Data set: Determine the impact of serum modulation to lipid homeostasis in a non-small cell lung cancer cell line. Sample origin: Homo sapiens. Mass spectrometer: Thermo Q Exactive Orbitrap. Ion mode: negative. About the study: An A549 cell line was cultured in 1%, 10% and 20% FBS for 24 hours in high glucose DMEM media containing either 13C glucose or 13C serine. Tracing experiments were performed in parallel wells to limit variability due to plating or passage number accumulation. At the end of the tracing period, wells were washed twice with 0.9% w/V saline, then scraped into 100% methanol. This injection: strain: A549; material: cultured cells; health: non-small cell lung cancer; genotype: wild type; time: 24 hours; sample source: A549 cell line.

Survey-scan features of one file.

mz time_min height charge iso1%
425.400 28.85 4.6e4 - -
634.153 28.87 4.5e4 - -
1045.218 28.89 9.5e4 - -
629.158 28.89 8.1e4 - -
495.479 28.89 4.9e4 - -
511.123 28.89 4.8e4 - -
558.103 28.89 4.7e4 - -
783.144 28.89 4.5e4 - -
719.131 28.89 4.5e4 - -
369.127 28.90 7.2e4 - -
1041.200 28.90 5.2e4 - -
555.499 28.90 5.1e4 - -
866.230 28.90 4.8e4 - -
687.143 28.91 1.2e5 - -
461.100 28.91 5.5e4 - -
825.194 28.91 4.8e4 - -
499.436 28.94 4.5e4 - -
987.224 28.95 5.1e4 - -
591.124 28.96 5.1e4 - -
601.126 28.97 2.2e5 - -
815.170 28.97 1.1e5 - -
1185.295 28.97 5.1e4 - -
1142.207 28.97 4.5e4 - -
1101.239 28.97 4.3e4 - -
828.173 28.98 1.5e5 - -
525.112 28.98 1.1e5 - -
686.130 28.98 7.3e4 - -
981.205 28.98 6.0e4 - -
1168.256 28.98 5.5e4 - -
794.207 28.99 2.0e5 - -
1071.225 28.99 5.0e4 - -
976.214 29.02 4.4e4 - -
298.156 29.03 7.3e4 - -
529.053 29.04 6.7e4 - -
489.131 29.04 5.6e4 - -
1111.255 29.04 5.3e4 - -
1046.207 29.04 4.7e4 - -
802.216 29.04 4.3e4 - -
913.136 29.04 4.3e4 - -
1178.253 29.07 4.9e4 - -
558.103 29.07 4.5e4 - -
326.188 29.08 2.2e5 - -
597.132 29.08 4.4e4 - -
727.174 29.09 7.8e4 - -
783.143 29.09 4.8e4 - -
1114.240 29.10 5.1e4 - -
1100.218 29.10 5.0e4 - -
471.099 29.10 4.4e4 - -
506.126 29.11 5.8e4 - -
663.160 29.12 7.1e4 - -
441.110 29.16 1.9e5 - -
825.194 29.17 5.8e4 - -
815.139 29.17 4.7e4 - -
477.086 29.17 4.5e4 - -
783.143 29.18 4.7e4 - -
1047.242 29.19 5.2e4 - -
572.119 29.19 5.1e4 - -
1046.205 29.21 5.3e4 - -
744.208 29.22 5.0e4 - -
673.127 29.23 1.8e5 - -
1041.200 29.23 5.7e4 - -
972.190 29.23 4.8e4 - -
445.105 29.24 1.4e5 - -
1145.246 29.24 7.7e4 - -
555.499 29.24 4.8e4 - -
817.141 29.24 4.4e4 - -
753.128 29.24 4.3e4 - -
787.177 29.24 4.3e4 - -
697.149 29.25 5.9e4 - -
913.136 29.25 5.0e4 - -
485.100 29.26 5.3e4 - -
1040.227 29.26 5.1e4 - -
577.116 29.26 4.5e4 - -
802.156 29.31 5.2e4 - -
810.198 29.33 5.9e4 - -
655.162 29.33 5.4e4 - -
1110.220 29.33 4.3e4 - -
567.122 29.34 4.4e4 - -
723.163 29.34 4.4e4 - -
796.179 29.35 5.7e4 - -
473.099 29.35 4.8e4 - -
268.801 29.37 4.3e4 - -
316.948 29.38 5.5e4 - -
477.086 29.39 5.0e4 - -
1109.734 29.40 9.9e4 - -
1127.289 29.40 4.9e4 - -
591.123 29.41 4.7e4 - -
805.205 29.44 4.6e4 - -
1183.236 29.45 7.0e4 - -
538.152 29.46 5.5e4 - -
808.222 29.46 4.8e4 - -
1178.253 29.46 4.4e4 - -
872.237 29.47 4.8e4 - -
499.436 29.49 4.5e4 - -
396.146 29.51 4.8e4 - -
738.144 29.51 4.5e4 - -
543.097 29.51 4.5e4 - -
655.162 29.53 5.3e4 - -
997.210 29.53 4.9e4 - -
1013.242 29.53 4.6e4 - -
589.126 29.55 1.3e5 - -
1104.242 29.55 4.9e4 - -
794.172 29.56 8.9e4 - -
634.153 29.57 5.1e4 - -
1164.231 29.57 4.6e4 - -
477.086 29.57 4.6e4 - -
558.103 29.58 4.6e4 - -
661.185 29.59 5.7e4 - -
1142.206 29.61 4.9e4 - -
313.165 29.61 4.7e4 - -
1036.204 29.61 4.5e4 - -
709.104 29.61 4.5e4 - -
383.143 29.62 8.9e4 - -
565.145 29.62 5.2e4 - -
566.085 29.62 4.8e4 - -
1110.224 29.62 4.7e4 - -
571.115 29.63 2.4e5 1 20
1168.256 29.63 5.3e4 - -
805.204 29.63 4.9e4 - -
659.149 29.63 4.7e4 - -
938.225 29.64 8.2e4 - -
913.137 29.64 5.1e4 - -
238.932 29.64 4.4e4 - -
1169.227 29.65 5.7e4 - -
802.157 29.65 4.5e4 - -
1114.240 29.66 5.2e4 - -
1050.226 29.67 5.1e4 - -
539.128 29.69 7.6e4 - -
1105.214 29.70 5.6e4 - -
1037.223 29.70 4.8e4 - -
802.216 29.71 4.4e4 - -
602.130 29.72 5.1e4 - -
543.097 29.72 4.6e4 - -
1005.195 29.73 5.6e4 - -
1013.242 29.74 5.0e4 - -
485.100 29.74 4.3e4 - -
853.227 29.76 5.0e4 - -
719.131 29.76 4.5e4 - -
697.149 29.76 4.5e4 - -
709.167 29.76 4.3e4 - -
783.143 29.77 5.1e4 - -
268.801 29.77 4.6e4 - -
975.183 29.77 4.6e4 - -
680.196 29.78 4.8e4 - -
805.204 29.78 4.4e4 - -
591.124 29.79 4.6e4 - -
815.138 29.79 4.5e4 - -
299.866 29.79 4.4e4 - -
933.195 29.80 5.7e4 - -
1104.242 29.80 5.1e4 - -
1127.289 29.80 4.7e4 - -
873.193 29.80 4.4e4 - -
1183.235 29.81 7.4e4 - -
872.238 29.82 4.6e4 - -
723.162 29.82 4.3e4 - -
997.210 29.83 5.4e4 - -
655.162 29.83 5.3e4 - -
1185.295 29.85 5.7e4 - -
526.107 29.85 4.6e4 - -
787.177 29.86 4.5e4 - -
1071.225 29.87 4.4e4 - -
1078.193 29.88 7.1e4 - -
911.169 29.88 5.7e4 - -
473.100 29.88 4.4e4 - -
873.194 29.89 5.9e4 - -
976.213 29.89 4.5e4 - -
1174.244 29.91 5.5e4 - -
987.224 29.91 4.9e4 - -
783.144 29.91 4.5e4 - -
709.104 29.91 4.5e4 - -
975.184 29.92 4.8e4 - -
1050.226 29.98 6.2e4 - -
1041.199 29.98 4.6e4 - -
231.932 29.99 6.0e4 - -
674.130 29.99 4.4e4 - -
981.207 30.00 5.2e4 - -
1047.242 30.02 4.9e4 - -
680.196 30.03 4.3e4 - -
410.162 30.06 5.5e4 - -
969.214 30.06 5.5e4 - -
783.144 30.06 4.9e4 - -
1127.289 30.06 4.5e4 - -
825.193 30.07 5.1e4 - -
471.099 30.07 4.3e4 - -
987.224 30.09 5.1e4 - -
555.483 30.10 4.6e4 - -
697.149 30.11 5.6e4 - -
231.932 30.13 5.1e4 - -
1137.211 30.14 6.5e4 - -
796.179 30.14 6.0e4 - -
719.130 30.14 5.1e4 - -
802.216 30.14 4.5e4 - -
1037.222 30.15 4.4e4 - -
597.131 30.17 4.8e4 - -
1046.206 30.18 4.7e4 - -
602.130 30.18 4.7e4 - -
976.214 30.20 4.9e4 - -
977.186 30.22 4.4e4 - -
477.086 30.23 4.8e4 - -
1135.207 30.25 4.3e4 - -
